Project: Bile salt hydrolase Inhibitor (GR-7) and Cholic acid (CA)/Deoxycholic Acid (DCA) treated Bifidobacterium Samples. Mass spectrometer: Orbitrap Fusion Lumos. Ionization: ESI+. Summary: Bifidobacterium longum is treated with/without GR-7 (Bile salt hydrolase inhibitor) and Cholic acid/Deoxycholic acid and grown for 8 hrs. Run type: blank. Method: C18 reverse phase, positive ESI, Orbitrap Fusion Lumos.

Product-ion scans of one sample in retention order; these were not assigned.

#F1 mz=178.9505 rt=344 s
98.984 <100>
125.072 <5>
178.950 <20>

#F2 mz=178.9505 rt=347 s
98.984 <100>
165.045 <4>
178.950 <18>

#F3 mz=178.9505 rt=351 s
51.908 <3>
94.857 <4>
98.984 <100>
105.070 <4>
109.092 <3>
178.951 <12>

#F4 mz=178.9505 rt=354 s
56.983 <3>
98.984 <100>
178.950 <20>

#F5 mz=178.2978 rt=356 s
107.890 <100>
132.081 <90>
137.045 <86>

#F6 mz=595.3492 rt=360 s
79.913 <5>
98.046 <5>
120.081 <13>
221.153 <6>
248.128 <7>
280.918 <5>
411.171 <5>
567.354 <17>
595.349 <100>

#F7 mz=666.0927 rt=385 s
87.044 <40>
89.060 <84>
121.950 <32>
126.020 <29>
133.086 <100>
150.156 <38>
184.872 <32>
245.264 <34>
246.228 <33>
287.212 <33>
307.150 <35>

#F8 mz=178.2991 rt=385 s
70.897 <86>
79.020 <89>
102.945 <100>
117.926 <87>
158.153 <98>

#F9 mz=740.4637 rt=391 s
87.045 <22>
89.060 <100>
131.071 <10>
133.087 <97>
158.186 <8>
177.113 <56>
189.998 <6>
221.140 <11>
239.151 <9>
282.141 <6>
327.203 <8>
723.443 <71>
740.469 <55>

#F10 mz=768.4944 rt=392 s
89.060 <10>
104.090 <12>
114.947 <13>
133.086 <20>
218.144 <20>
402.398 <22>
768.494 <100>

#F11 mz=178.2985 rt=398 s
58.956 <99>
66.901 <92>
68.097 <85>
101.045 <89>
105.007 <81>
132.081 <100>

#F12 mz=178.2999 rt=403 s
50.954 <95>
74.944 <81>
106.044 <87>
114.091 <89>
161.103 <100>

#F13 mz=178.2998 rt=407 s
157.851 <100>

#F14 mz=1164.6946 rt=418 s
121.124 <18>
123.945 <14>
133.086 <26>
177.112 <22>
264.006 <19>
270.242 <21>
280.813 <19>
286.058 <19>
310.664 <21>
460.404 <22>
705.041 <21>
739.543 <24>
764.461 <24>
1164.695 <100>

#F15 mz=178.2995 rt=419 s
98.062 <77>
115.959 <79>
132.081 <100>

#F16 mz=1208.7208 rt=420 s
110.997 <50>
125.007 <52>
132.898 <55>
133.086 <88>
343.188 <84>
501.692 <73>
550.461 <73>
579.450 <78>
681.715 <100>
742.900 <98>
892.058 <82>
970.648 <88>
1174.225 <89>

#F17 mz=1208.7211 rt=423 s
133.086 <37>
177.112 <22>
233.228 <16>
238.206 <17>
424.130 <19>
439.039 <22>
481.134 <20>
512.837 <18>
536.772 <22>
624.712 <19>
744.672 <19>
1087.789 <20>
1160.876 <22>
1194.638 <21>
1208.721 <100>

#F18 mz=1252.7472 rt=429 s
133.086 <16>
177.112 <14>
205.107 <20>
206.042 <14>
257.867 <19>
372.280 <17>
567.283 <16>
733.779 <17>
1252.746 <100>

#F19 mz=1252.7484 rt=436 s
133.086 <22>
136.950 <10>
177.112 <11>
205.107 <16>
387.651 <13>
389.234 <14>
509.392 <14>
584.996 <16>
618.218 <13>
731.315 <15>
947.061 <14>
1101.434 <15>
1252.743 <100>

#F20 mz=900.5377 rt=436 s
120.009 <14>
133.086 <44>
177.112 <47>
205.107 <23>
210.183 <18>
234.000 <22>
244.808 <23>
271.059 <19>
305.797 <20>
311.992 <22>
316.087 <19>
382.746 <21>
579.395 <20>
631.897 <25>
757.489 <21>
786.250 <21>
883.513 <39>
900.533 <100>

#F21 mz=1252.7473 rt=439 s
117.091 <7>
133.086 <20>
144.001 <7>
156.037 <8>
178.226 <9>
205.107 <13>
349.673 <9>
445.796 <9>
587.222 <9>
725.734 <9>
852.730 <10>
875.755 <11>
1252.747 <100>

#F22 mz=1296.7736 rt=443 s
127.825 <5>
131.070 <8>
133.086 <15>
141.003 <7>
177.112 <15>
205.108 <12>
335.041 <7>
537.434 <9>
611.293 <10>
853.948 <8>
1279.740 <11>
1296.771 <100>

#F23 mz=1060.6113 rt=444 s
107.917 <5>
163.977 <6>
177.112 <7>
201.814 <6>
205.107 <17>
205.792 <6>
219.959 <7>
249.902 <7>
258.993 <6>
475.549 <8>
519.454 <8>
738.484 <7>
872.889 <7>
1060.609 <100>

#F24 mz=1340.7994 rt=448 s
133.086 <44>
152.907 <7>
177.112 <16>
205.107 <17>
207.843 <7>
221.139 <8>
273.092 <8>
285.065 <7>
315.339 <7>
429.789 <8>
469.839 <9>
856.579 <9>
928.659 <9>
1317.057 <9>
1323.768 <16>
1340.799 <100>

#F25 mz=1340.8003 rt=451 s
121.075 <4>
126.063 <5>
133.086 <36>
147.878 <5>
161.117 <6>
177.112 <13>
205.107 <11>
228.083 <6>
299.233 <7>
540.407 <9>
562.847 <8>
636.975 <7>
705.623 <9>
843.727 <7>
983.202 <8>
1323.766 <13>
1334.236 <10>
1340.797 <100>

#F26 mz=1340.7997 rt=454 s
120.096 <18>
120.136 <17>
133.086 <49>
148.108 <24>
160.808 <26>
212.049 <26>
244.896 <25>
257.083 <22>
367.320 <31>
452.153 <34>
496.402 <26>
505.542 <26>
595.694 <28>
623.686 <37>
698.535 <29>
1340.794 <100>

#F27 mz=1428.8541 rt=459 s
129.103 <5>
133.086 <25>
177.112 <16>
205.107 <15>
249.135 <5>
302.309 <4>
363.447 <6>
398.714 <5>
617.373 <6>
839.388 <5>
871.327 <6>
1053.955 <6>
1411.819 <14>
1428.849 <100>

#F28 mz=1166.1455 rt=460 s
110.071 <100>
120.081 <78>
129.102 <87>
167.081 <40>
447.947 <41>
500.380 <41>
537.602 <52>
805.804 <44>
895.624 <42>
935.726 <43>
947.999 <40>
994.825 <51>
1023.719 <45>
1074.931 <64>
1111.058 <56>
1116.204 <41>
1138.572 <50>
1155.088 <54>

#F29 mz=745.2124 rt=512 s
87.045 <34>
89.060 <100>
113.060 <6>
117.092 <11>
124.081 <10>
131.071 <7>
133.087 <79>
146.094 <8>
155.100 <5>
175.098 <8>
177.113 <38>
190.121 <6>
199.126 <12>
205.108 <16>
221.140 <25>
243.152 <6>
249.135 <8>
265.167 <13>

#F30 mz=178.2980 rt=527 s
91.054 <80>
146.948 <100>
168.088 <74>

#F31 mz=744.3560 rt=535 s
87.045 <42>
89.060 <100>
102.068 <14>
113.060 <8>
117.092 <16>
124.082 <12>
131.071 <10>
133.087 <90>
146.095 <11>
155.100 <10>
168.108 <9>
177.113 <51>
190.121 <6>
199.127 <19>
221.140 <31>
243.153 <6>
265.167 <7>
283.177 <6>

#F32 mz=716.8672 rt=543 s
87.045 <38>
89.060 <100>
102.068 <16>
117.092 <8>
124.081 <14>
131.071 <6>
133.087 <72>
146.095 <9>
155.100 <7>
168.108 <9>
175.098 <6>
177.113 <47>
190.122 <8>
199.127 <13>
212.135 <6>
221.140 <20>
243.153 <8>
265.167 <7>

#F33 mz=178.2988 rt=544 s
69.057 <75>
94.994 <77>
134.096 <77>
175.784 <100>

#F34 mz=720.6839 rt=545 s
87.045 <41>
89.060 <100>
102.068 <10>
113.060 <6>
117.092 <13>
124.081 <16>
131.071 <11>
133.087 <79>
146.094 <7>
155.100 <9>
168.108 <10>
175.098 <5>
177.113 <49>
190.121 <7>
199.127 <11>
221.140 <22>
265.166 <6>
279.843 <6>

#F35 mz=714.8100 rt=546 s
87.045 <46>
89.060 <100>
102.068 <15>
113.060 <5>
117.092 <14>
124.081 <9>
131.071 <9>
133.087 <97>
134.090 <6>
146.094 <7>
168.108 <11>
177.113 <55>
190.121 <6>
199.127 <17>
212.134 <7>
221.140 <36>
243.153 <7>
265.166 <7>

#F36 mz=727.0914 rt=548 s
87.045 <42>
89.060 <100>
102.068 <19>
113.060 <9>
117.092 <8>
124.082 <13>
131.071 <9>
133.087 <82>
134.090 <6>
146.095 <14>
168.108 <15>
177.113 <46>
190.121 <9>
199.126 <12>
205.108 <6>
221.140 <31>
265.166 <9>
283.177 <5>

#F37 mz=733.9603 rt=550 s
87.042 <14>
87.045 <51>
89.060 <100>
124.081 <14>
133.087 <86>
177.113 <32>
221.140 <22>
249.192 <18>
308.669 <14>
341.666 <15>
537.860 <16>
561.863 <18>
708.043 <16>

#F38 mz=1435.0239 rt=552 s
138.820 <20>
163.036 <19>
165.095 <26>
211.920 <24>
338.695 <31>
338.792 <34>
389.208 <25>
429.717 <27>
911.793 <37>
937.961 <30>
1024.523 <26>
1114.486 <29>
1297.105 <39>
1308.021 <48>
1375.307 <56>
1429.637 <38>
1430.256 <34>
1432.155 <100>

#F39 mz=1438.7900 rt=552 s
129.102 <69>
415.775 <37>
502.060 <37>
702.759 <38>
797.132 <43>
828.880 <40>
871.038 <37>
1374.836 <54>
1427.415 <46>
1429.254 <56>
1432.254 <66>
1434.876 <48>
1435.350 <89>
1435.639 <50>
1435.850 <95>
1436.082 <100>
1436.407 <53>
1436.925 <46>

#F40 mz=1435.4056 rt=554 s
129.102 <35>
166.924 <23>
209.974 <24>
244.076 <26>
260.751 <24>
775.173 <27>
1159.003 <50>
1273.635 <30>
1426.803 <51>
1432.613 <59>
1432.853 <35>
1433.729 <76>
1435.411 <100>

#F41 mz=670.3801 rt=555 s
86.082 <33>
89.060 <53>
103.039 <84>
105.070 <38>
121.065 <57>
133.086 <46>
187.874 <33>
222.786 <34>
251.829 <34>
290.362 <41>
454.842 <38>
488.663 <42>
495.449 <40>
670.380 <100>

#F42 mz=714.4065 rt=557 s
87.045 <28>
89.060 <27>
91.055 <9>
103.040 <100>
105.070 <64>
121.066 <45>
131.071 <14>
131.086 <10>
133.087 <20>
147.066 <16>
147.081 <11>
165.092 <8>
175.097 <11>
235.119 <16>
269.155 <33>
313.182 <8>
697.385 <27>
714.411 <94>

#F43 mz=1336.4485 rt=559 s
119.154 <25>
120.080 <44>
144.842 <27>
156.948 <31>
209.138 <40>
311.937 <35>
433.654 <41>
540.339 <42>
723.475 <41>
948.185 <40>
1218.812 <55>
1322.275 <49>
1324.086 <51>
1327.295 <44>
1333.372 <69>
1333.728 <100>

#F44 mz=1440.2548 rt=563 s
129.102 <45>
172.906 <29>
265.286 <30>
496.313 <29>
1134.787 <33>
1236.133 <32>
1323.904 <34>
1328.910 <30>
1378.549 <49>
1396.833 <64>
1431.175 <39>
1434.879 <44>
1435.872 <41>
1436.091 <56>
1437.165 <100>
1437.489 <65>
1437.699 <40>
1438.684 <36>

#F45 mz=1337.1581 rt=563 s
120.081 <28>
130.074 <27>
192.058 <41>
213.897 <37>
237.144 <38>
305.891 <46>
421.246 <44>
621.482 <40>
633.137 <43>
735.326 <42>
1156.217 <57>
1323.150 <70>
1332.304 <59>
1333.026 <100>
1334.678 <65>

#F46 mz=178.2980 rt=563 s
59.970 <45>
62.927 <51>
134.097 <100>

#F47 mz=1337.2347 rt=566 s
153.892 <23>
153.963 <25>
284.730 <33>
319.317 <30>
373.826 <35>
411.982 <31>
415.510 <32>
428.734 <31>
497.782 <33>
622.532 <34>
793.040 <34>
1228.288 <38>
1251.958 <33>
1283.630 <100>
1321.818 <45>
1334.375 <59>
1335.668 <83>
1337.216 <44>

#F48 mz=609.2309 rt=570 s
87.009 <2>
97.105 <3>
124.925 <2>
134.820 <2>
204.225 <2>
403.224 <3>
488.680 <2>
596.609 <3>
609.231 <100>

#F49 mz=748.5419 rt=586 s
85.102 <28>
89.060 <100>
107.062 <22>
133.087 <87>
177.113 <36>
321.900 <30>
731.519 <50>
748.547 <72>

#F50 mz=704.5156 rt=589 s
85.102 <21>
89.060 <100>
133.087 <99>
177.113 <32>
192.188 <20>
284.316 <17>
359.753 <22>
380.912 <19>
470.082 <20>
487.139 <20>
578.709 <22>
687.490 <44>
704.521 <71>

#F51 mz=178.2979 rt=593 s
51.317 <95>
74.597 <87>
75.172 <89>
79.151 <77>
92.166 <92>
93.927 <84>
100.556 <82>
103.667 <85>
114.416 <95>
117.373 <100>
129.753 <86>

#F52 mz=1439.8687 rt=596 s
135.893 <38>
140.070 <41>
172.092 <47>
256.974 <55>
276.225 <53>
509.177 <64>
564.877 <64>
993.504 <67>
1024.630 <68>
1068.636 <60>
1419.068 <85>
1435.178 <67>
1436.234 <100>
1436.927 <81>
1437.109 <72>

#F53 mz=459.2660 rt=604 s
70.064 <3>
131.026 <3>
159.081 <3>
162.090 <3>
191.143 <25>
219.008 <3>
271.061 <3>
291.079 <8>
382.335 <3>
388.205 <3>
403.204 <35>
459.267 <100>

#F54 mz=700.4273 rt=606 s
87.044 <8>
89.060 <52>
103.055 <6>
105.071 <100>
121.066 <11>
131.071 <7>
131.086 <9>
133.087 <46>
165.092 <10>
177.114 <21>
225.129 <24>
251.145 <11>
269.156 <42>
295.171 <6>
313.182 <19>
639.380 <5>
683.405 <51>
700.431 <57>

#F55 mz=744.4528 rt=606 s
87.045 <12>
89.060 <51>
105.071 <100>
121.065 <6>
131.071 <8>
131.086 <7>
133.087 <56>
165.092 <7>
166.079 <6>
175.097 <9>
177.113 <21>
221.140 <6>
225.129 <24>
269.156 <40>
313.182 <12>
629.554 <6>
727.431 <42>
744.457 <60>

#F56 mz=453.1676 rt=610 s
76.941 <7>
290.731 <8>
409.272 <10>
453.167 <100>

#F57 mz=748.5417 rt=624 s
85.102 <36>
89.060 <92>
94.956 <19>
95.937 <18>
120.040 <20>
133.087 <84>
177.113 <44>
227.844 <20>
266.311 <25>
296.316 <20>
302.310 <18>
544.282 <20>
592.108 <23>
605.551 <25>
731.519 <46>
748.546 <100>

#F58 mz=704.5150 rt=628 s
85.101 <17>
89.060 <100>
116.865 <18>
124.074 <18>
132.016 <16>
133.087 <76>
177.113 <37>
237.045 <18>
359.328 <16>
458.499 <15>
547.336 <21>
687.494 <49>
704.520 <93>

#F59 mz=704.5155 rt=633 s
87.045 <16>
88.091 <15>
89.060 <92>
122.841 <15>
124.117 <13>
133.087 <86>
146.826 <16>
177.113 <33>
180.165 <17>
278.105 <16>
345.299 <16>
362.703 <14>
374.873 <16>
454.806 <16>
547.334 <27>
687.492 <46>
704.520 <100>

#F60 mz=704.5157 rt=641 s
89.060 <93>
92.001 <13>
101.944 <14>
133.087 <83>
177.113 <27>
217.151 <13>
280.189 <15>
283.177 <18>
326.261 <14>
480.073 <15>
496.093 <15>
547.336 <23>
568.757 <16>
569.827 <17>
673.876 <17>
687.492 <54>
704.521 <100>

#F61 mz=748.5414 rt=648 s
85.101 <15>
89.060 <75>
117.092 <23>
133.087 <100>
141.165 <16>
177.113 <54>
184.978 <16>
223.263 <16>
343.217 <19>
378.739 <17>
573.497 <17>
591.360 <28>
605.553 <41>
674.639 <17>
701.978 <16>
731.521 <49>
748.548 <82>

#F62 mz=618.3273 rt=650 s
103.066 <3>
108.843 <3>
149.023 <98>
150.027 <30>
167.034 <10>
217.085 <6>
218.090 <5>
235.096 <32>
236.100 <26>
253.107 <18>
254.111 <8>
321.169 <75>
322.173 <90>
378.721 <3>
469.186 <29>
470.189 <100>
555.255 <4>
556.262 <76>

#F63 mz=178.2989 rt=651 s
57.372 <5>
78.250 <6>
80.304 <7>
101.795 <7>
106.230 <6>
121.084 <6>
157.538 <7>
178.302 <100>

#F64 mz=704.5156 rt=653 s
89.060 <100>
96.982 <9>
126.980 <9>
133.087 <64>
154.845 <12>
177.113 <20>
221.140 <16>
312.060 <12>
341.324 <13>
481.348 <10>
486.028 <11>
547.337 <14>
687.494 <49>
704.520 <88>

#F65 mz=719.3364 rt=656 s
122.127 <1>
128.840 <1>
311.913 <1>
368.058 <1>
371.166 <97>
412.194 <2>
465.238 <1>
496.501 <2>
604.541 <3>
615.734 <1>
719.341 <100>

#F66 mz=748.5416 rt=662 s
85.102 <19>
87.044 <18>
89.057 <18>
89.060 <100>
106.999 <13>
119.085 <14>
133.087 <78>
177.113 <40>
184.074 <14>
228.278 <12>
377.423 <13>
395.693 <12>
591.363 <17>
605.554 <33>
628.539 <15>
650.522 <21>
731.520 <52>
748.548 <74>

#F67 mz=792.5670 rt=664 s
86.096 <7>
89.060 <4>
98.984 <1>
117.091 <1>
125.000 <7>
133.086 <4>
177.112 <2>
184.074 <100>
264.269 <4>
408.212 <1>
605.551 <1>
607.559 <5>
635.385 <1>
775.544 <4>

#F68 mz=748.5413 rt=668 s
85.102 <22>
87.045 <18>
89.060 <100>
117.092 <8>
131.071 <8>
133.087 <84>
141.165 <8>
177.113 <37>
184.074 <6>
221.140 <18>
273.244 <8>
309.193 <9>
353.218 <6>
463.221 <6>
591.364 <19>
605.556 <18>
731.520 <53>
748.547 <90>

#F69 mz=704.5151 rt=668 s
85.102 <20>
87.045 <16>
89.060 <100>
117.092 <7>
131.071 <8>
133.087 <89>
141.165 <9>
177.113 <34>
184.074 <11>
221.139 <16>
273.244 <12>
283.176 <8>
503.309 <7>
547.336 <26>
606.559 <8>
669.382 <6>
687.493 <65>
704.520 <93>

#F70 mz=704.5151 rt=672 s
85.102 <21>
87.045 <13>
89.060 <100>
117.092 <6>
131.071 <5>
133.087 <83>
141.164 <8>
177.113 <40>
184.074 <7>
221.140 <12>
265.166 <7>
273.244 <13>
309.193 <6>
353.219 <8>
415.257 <5>
547.336 <28>
687.493 <68>
704.520 <87>

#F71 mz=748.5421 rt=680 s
85.102 <20>
87.045 <10>
89.060 <100>
117.092 <9>
131.071 <6>
133.087 <77>
141.165 <8>
175.097 <6>
177.113 <38>
221.140 <12>
265.166 <6>
273.244 <14>
353.217 <6>
591.363 <22>
605.554 <7>
650.523 <10>
731.520 <55>
748.547 <87>

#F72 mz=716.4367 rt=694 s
89.060 <50>
105.071 <100>
121.065 <17>
131.086 <7>
133.087 <50>
147.082 <23>
149.097 <5>
165.092 <5>
177.113 <17>
221.140 <8>
225.129 <33>
251.144 <7>
269.155 <12>
313.183 <7>
373.219 <23>
595.352 <35>
699.415 <31>
716.442 <28>

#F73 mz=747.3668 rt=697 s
83.040 <4>
100.924 <1>
124.938 <2>
139.175 <1>
141.936 <1>
164.922 <1>
341.308 <1>
355.832 <1>
385.151 <1>
385.181 <86>
426.208 <8>
432.731 <1>
463.223 <5>
465.238 <2>
496.086 <1>
565.760 <1>
649.521 <11>
747.372 <100>

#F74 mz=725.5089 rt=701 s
82.879 <5>
95.086 <7>
108.964 <5>
120.967 <5>
124.875 <4>
258.035 <4>
268.720 <4>
269.229 <9>
287.239 <14>
294.833 <4>
341.308 <13>
377.873 <4>
402.152 <5>
550.893 <5>
605.555 <45>
627.537 <100>
725.514 <77>
